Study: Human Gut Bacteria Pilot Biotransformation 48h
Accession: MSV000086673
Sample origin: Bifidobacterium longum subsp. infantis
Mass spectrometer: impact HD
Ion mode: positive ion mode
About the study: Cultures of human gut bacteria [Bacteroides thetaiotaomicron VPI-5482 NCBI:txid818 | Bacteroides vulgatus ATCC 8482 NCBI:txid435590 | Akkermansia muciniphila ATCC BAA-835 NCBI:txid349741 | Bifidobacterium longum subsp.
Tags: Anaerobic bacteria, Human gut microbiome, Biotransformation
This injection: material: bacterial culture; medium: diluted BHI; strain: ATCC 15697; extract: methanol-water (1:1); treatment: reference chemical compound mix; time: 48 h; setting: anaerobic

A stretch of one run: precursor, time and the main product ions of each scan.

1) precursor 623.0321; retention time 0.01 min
125.991 3
269.937 4
287.947 5
289.942 9
290.927 4
291.940 5
309.953 3
329.956 4
331.953 11
333.949 5
351.961 11
352.944 3
353.956 6
373.964 4
391.975 3
393.971 24
395.964 5
413.977 16
415.973 17
455.987 22
457.983 7
475.993 27
477.989 41
478.990 4
540.005 100
541.007 9
558.016 38
559.018 5
623.031 73

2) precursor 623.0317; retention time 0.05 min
289.943 5
331.953 11
351.958 7
353.957 5
393.971 20
413.975 13
415.973 14
455.988 18
457.983 6
475.993 21
477.990 38
540.006 90
541.010 11
558.017 32
559.020 4
623.032 100

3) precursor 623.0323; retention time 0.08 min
289.943 7
291.940 5
329.958 4
331.953 10
351.960 9
353.955 5
393.971 20
413.976 15
415.974 15
455.986 18
457.984 5
475.994 22
477.991 40
478.988 4
540.006 100
541.008 10
558.018 36
559.020 5
623.033 98

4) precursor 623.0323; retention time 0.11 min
289.941 5
329.957 5
331.955 10
333.950 4
351.962 7
353.956 5
393.971 17
413.975 14
415.973 14
455.989 17
457.981 4
475.993 21
477.990 36
478.989 4
540.006 94
541.009 11
558.016 33
623.032 100

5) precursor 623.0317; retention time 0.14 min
289.943 7
291.939 4
331.954 10
351.959 7
373.967 4
393.971 21
395.967 4
413.976 13
415.974 13
455.988 17
457.982 6
475.994 19
477.989 38
478.987 4
540.005 100
541.009 11
558.015 33
623.031 98

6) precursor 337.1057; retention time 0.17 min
101.950 50
119.959 31
137.971 14
155.981 9
160.956 5
164.941 7
178.942 8
179.965 52
196.957 6
197.975 81
198.985 9
215.986 100
216.990 7
233.997 5
257.978 5
275.986 6
337.104 7

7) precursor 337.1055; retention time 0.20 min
70.062 6
96.046 7
100.081 4
101.950 42
102.056 6
110.070 11
111.092 5
119.959 17
129.103 6
134.956 9
137.970 18
152.090 4
152.964 8
155.981 13
156.084 4
168.959 4
178.951 10
179.963 32
181.961 5
182.951 7
195.085 8
196.956 16
197.973 85
198.974 6
199.974 6
200.960 10
213.102 8
215.985 100
217.985 6
337.107 5

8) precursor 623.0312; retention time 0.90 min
289.943 7
331.952 11
351.960 7
353.957 6
393.971 21
413.977 13
415.972 12
455.986 17
457.984 5
475.993 20
477.989 39
478.986 5
540.006 97
541.008 10
558.016 35
623.032 100

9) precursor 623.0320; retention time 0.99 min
331.954 11
351.959 8
393.971 18
395.965 6
413.979 13
415.973 15
455.987 16
457.984 5
475.994 21
477.990 35
478.990 5
540.005 91
541.010 7
558.017 31
559.021 4
623.032 100

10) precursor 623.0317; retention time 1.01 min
289.942 5
329.957 4
331.953 10
351.960 7
353.955 4
393.970 18
413.976 14
415.972 12
455.987 15
457.985 5
475.993 16
477.989 39
540.005 90
541.009 10
558.016 32
623.032 100

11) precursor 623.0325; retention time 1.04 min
269.936 6
287.947 4
289.944 7
290.924 6
329.957 4
331.954 8
351.961 10
353.959 5
393.972 21
413.976 10
415.972 14
455.987 16
457.984 6
470.226 5
475.994 22
477.990 39
540.006 92
541.008 9
558.017 35
623.033 100

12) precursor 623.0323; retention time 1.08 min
289.944 6
331.952 10
351.960 6
353.956 4
373.963 4
393.970 16
413.975 10
415.973 13
455.988 14
457.980 5
470.222 5
475.993 21
477.989 38
540.006 94
541.008 8
558.017 35
623.032 100

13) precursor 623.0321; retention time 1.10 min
289.944 6
291.937 4
331.954 9
351.960 6
353.958 4
393.970 20
413.976 13
415.974 14
455.988 17
457.983 5
470.225 5
475.993 23
477.988 34
540.006 100
541.009 9
558.017 35
623.033 93

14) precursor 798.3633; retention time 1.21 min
127.085 4
155.082 6
173.092 6
187.077 4
187.106 11
256.128 7
268.129 14
270.112 4
284.126 11
301.113 4
313.155 3
325.153 5
327.133 9
341.146 6
345.138 7
357.177 16
417.175 4
424.180 7
425.187 4
426.205 8
442.196 14
443.193 5
454.230 100
455.233 23
456.238 6
511.252 29
512.251 6
537.222 5
555.243 7
567.265 4
612.265 17
613.268 5
780.348 6
781.354 4
796.352 4
798.364 86

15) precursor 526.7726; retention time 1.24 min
70.066 11
110.070 28
127.085 9
129.102 22
136.078 6
155.082 38
171.112 7
178.133 6
187.069 16
201.088 8
203.102 94
204.107 11
209.092 7
223.156 32
226.118 9
240.135 7
244.127 12
251.151 27
256.128 8
261.121 10
268.128 8
284.122 34
301.150 7
309.669 6
355.160 6
361.201 8
373.171 100
374.172 12
376.189 11
379.206 9
411.728 7
412.224 10
414.198 8
424.717 15
524.244 12
526.777 10

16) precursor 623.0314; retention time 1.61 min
289.944 5
331.953 7
351.961 9
353.955 5
393.970 18
395.966 5
413.977 14
415.972 13
455.988 19
457.981 7
475.993 19
477.989 37
540.006 90
541.006 8
558.017 33
623.032 100

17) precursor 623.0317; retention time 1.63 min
289.944 7
331.954 11
351.958 8
353.955 5
393.971 18
413.977 11
415.972 15
455.987 21
457.983 6
475.992 20
477.990 37
540.006 96
541.008 10
558.016 37
559.021 5
623.031 100

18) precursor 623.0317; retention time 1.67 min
289.944 4
331.952 7
351.958 7
393.970 16
413.977 11
415.972 11
455.987 15
457.985 5
475.997 17
477.990 31
540.006 83
541.010 9
558.017 32
623.033 100

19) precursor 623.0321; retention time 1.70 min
289.944 5
291.943 5
329.959 4
331.956 10
351.959 8
353.954 6
393.970 17
413.977 13
415.972 14
455.988 16
457.983 5
475.993 20
477.989 37
478.985 5
540.006 96
541.007 10
558.016 31
623.032 100

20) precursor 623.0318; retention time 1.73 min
289.942 5
331.953 9
351.962 7
393.970 20
413.977 11
415.974 12
455.987 15
457.983 7
475.994 19
477.990 34
540.006 85
541.009 7
558.018 32
623.032 100

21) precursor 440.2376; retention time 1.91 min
68.048 5
70.066 16
84.083 6
86.062 9
115.085 4
127.086 73
129.103 5
143.082 21
155.081 100
156.083 7
169.135 13
171.077 21
175.118 6
183.077 10
183.149 8
203.101 5
228.107 5
231.094 5
238.116 6
240.171 9
244.127 17
250.152 14
255.147 19
266.112 12
272.166 6
278.154 6
312.164 11
325.188 15
337.187 13
338.191 5
368.201 5
382.209 5
399.192 5
417.224 7
425.216 15
431.719 5

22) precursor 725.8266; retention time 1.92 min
127.087 11
145.050 18
145.100 9
187.109 58
188.107 7
244.132 17
250.124 7
325.148 13
331.161 7
357.179 29
358.182 10
388.177 7
454.230 57
455.235 17
470.715 6
487.249 11
489.230 7
511.251 100
512.259 14
513.271 11
517.225 14
563.778 30
564.272 23
610.322 9
615.286 7
616.290 40
617.293 8
622.037 15
635.793 7
644.045 8
644.799 27
645.299 7
645.803 9
673.307 12
674.317 7
722.350 7

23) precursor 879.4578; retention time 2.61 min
127.087 3
155.081 9
183.149 4
187.108 6
244.129 3
256.129 4
268.129 4
268.165 2
325.152 5
341.219 5
357.177 14
358.178 2
398.241 3
408.226 3
426.235 4
454.230 100
455.233 22
456.238 3
493.240 2
495.294 4
505.278 4
511.251 51
512.254 13
513.258 3
523.287 13
524.292 3
604.297 2
636.338 2
675.346 3
693.359 8
694.361 3
721.390 14
722.394 5
778.412 3
861.448 4
879.458 96

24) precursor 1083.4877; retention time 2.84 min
110.070 13
203.104 26
212.102 8
229.154 45
230.112 20
230.155 8
251.150 7
253.129 10
310.101 7
314.174 8
366.145 7
411.186 10
412.189 8
457.159 15
489.245 10
490.242 10
494.326 8
514.286 15
546.256 9
553.332 28
554.343 13
562.289 37
563.291 10
574.251 20
576.347 40
577.353 13
585.206 8
609.335 8
659.341 14
713.274 7
727.401 13
776.353 7
1074.477 8
1080.505 13
1081.544 10
1083.488 100

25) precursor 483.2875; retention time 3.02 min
70.066 16
84.044 4
86.097 9
101.071 3
126.054 6
129.101 3
169.133 4
183.149 21
184.152 3
185.092 2
195.112 4
197.129 2
211.144 19
212.103 3
212.148 4
215.139 100
216.143 13
230.114 3
294.182 6
298.173 2
308.197 15
309.201 3
312.191 5
313.153 4
316.186 8
345.707 2
365.216 3
391.234 8
392.237 2
409.244 9
410.249 3
417.740 2
421.288 4
422.238 3
426.271 5
440.250 6

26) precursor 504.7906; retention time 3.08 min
70.065 17
72.081 5
86.097 5
101.070 6
133.060 8
136.076 4
155.081 2
169.133 10
197.129 12
198.126 7
213.087 22
214.090 4
215.139 7
216.142 3
226.118 32
227.121 5
229.156 5
230.113 100
231.116 17
232.119 3
242.150 3
243.136 5
307.178 4
311.210 3
325.186 15
326.189 3
339.203 21
340.205 5
371.191 5
410.277 4
438.272 10
439.272 3
440.249 5
451.221 2
468.247 34
469.249 7

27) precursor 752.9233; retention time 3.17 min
70.065 3
173.130 5
215.139 100
216.141 14
226.119 14
229.155 8
230.114 7
308.197 4
316.187 16
331.162 5
340.162 28
341.165 5
344.183 22
357.188 5
409.244 5
425.249 8
426.240 4
453.247 30
454.247 9
522.268 8
537.303 10
540.278 10
541.286 4
588.304 12
610.358 4
620.341 6
621.343 4
625.366 7
635.350 13
636.344 11
637.345 3
638.351 24
639.354 9
653.362 39
654.367 15
655.367 4

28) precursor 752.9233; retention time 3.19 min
70.065 4
173.128 5
215.139 100
216.142 11
226.119 14
229.156 3
230.113 6
308.198 5
316.186 16
331.162 5
340.162 29
341.165 7
344.183 15
357.189 5
409.246 4
425.252 10
426.241 5
453.246 30
454.247 10
522.268 7
523.268 4
537.303 9
540.278 9
541.291 4
588.302 7
610.357 5
620.340 6
625.366 5
635.351 13
636.343 11
637.345 4
638.351 24
639.354 8
653.363 36
654.365 14
655.365 4

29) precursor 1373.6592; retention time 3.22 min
212.103 15
229.155 31
230.157 4
423.224 3
440.250 88
441.255 19
442.256 3
534.220 15
535.224 3
553.335 12
554.338 4
601.263 5
605.257 4
619.276 6
647.305 11
706.304 4
755.395 6
803.323 5
821.332 21
822.336 8
906.424 10
907.424 5
916.406 18
917.407 9
934.416 100
935.420 41
936.422 13
937.426 3
1031.467 3
1086.550 7
1087.554 5
1145.512 13
1146.515 7
1147.508 3
1356.640 4
1373.660 90

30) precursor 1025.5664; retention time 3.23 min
148.060 1
199.144 2
245.114 6
296.198 2
342.182 9
343.184 1
355.163 4
356.147 3
359.212 2
373.172 6
427.270 2
455.267 12
456.271 3
472.290 4
486.271 4
540.319 1
554.336 1
555.331 3
583.325 34
584.328 11
585.330 2
653.402 8
654.406 3
682.393 4
683.394 1
730.379 3
753.466 1
781.461 39
782.465 17
783.468 5
810.401 2
827.431 100
828.434 43
829.436 12
830.439 2
1025.568 39
